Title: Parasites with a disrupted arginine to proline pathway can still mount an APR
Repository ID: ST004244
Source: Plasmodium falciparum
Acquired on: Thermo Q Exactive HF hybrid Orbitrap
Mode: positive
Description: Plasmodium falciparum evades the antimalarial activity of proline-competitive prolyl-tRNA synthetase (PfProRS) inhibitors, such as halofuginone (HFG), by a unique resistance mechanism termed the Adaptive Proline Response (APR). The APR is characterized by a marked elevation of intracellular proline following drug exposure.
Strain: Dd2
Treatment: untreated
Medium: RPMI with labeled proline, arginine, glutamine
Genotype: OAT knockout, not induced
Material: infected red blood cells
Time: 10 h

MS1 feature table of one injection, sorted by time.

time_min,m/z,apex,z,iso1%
1.97,289.273,3.7e5,-,-
1.97,253.179,3.5e5,-,-
1.97,100.076,2.6e6,-,-
1.97,103.801,1.0e6,-,-
1.97,108.058,5.4e5,-,-
1.97,398.203,4.7e5,-,-
1.98,295.117,1.7e6,1,16
1.98,282.141,1.0e6,-,-
1.98,103.802,9.3e5,-,-
1.98,133.065,7.6e5,-,-
1.98,108.059,4.8e5,-,-
1.98,191.143,1.5e6,-,-
1.99,340.356,1.6e6,-,-
1.99,275.257,4.8e5,-,-
1.99,149.132,3.6e5,-,-
2.00,397.200,1.5e6,-,-
2.00,107.085,1.4e6,-,-
2.00,84.585,1.3e6,-,-
2.00,321.314,1.1e6,1,21
2.00,453.167,4.5e5,1,36
2.00,105.070,3.6e5,-,-
2.00,431.383,2.2e6,-,-
2.00,383.326,1.5e6,1,28
2.00,84.584,1.5e6,-,-
2.00,408.308,1.4e6,1,27
2.00,91.054,1.2e6,1,12
2.00,211.169,1.1e6,1,13
2.00,254.211,1.1e6,1,15
2.00,95.085,9.1e5,-,-
2.00,181.159,6.0e5,-,-
2.00,175.148,5.1e5,-,-
2.00,341.360,4.4e5,-,-
2.00,404.219,4.4e5,-,-
2.00,299.138,3.8e5,-,-
2.00,84.835,3.6e5,-,-
2.01,173.132,1.9e6,1,15
2.01,227.164,7.0e5,1,21
2.01,170.154,6.4e5,-,-
2.01,272.221,5.9e5,-,-
2.01,192.151,5.3e5,-,-
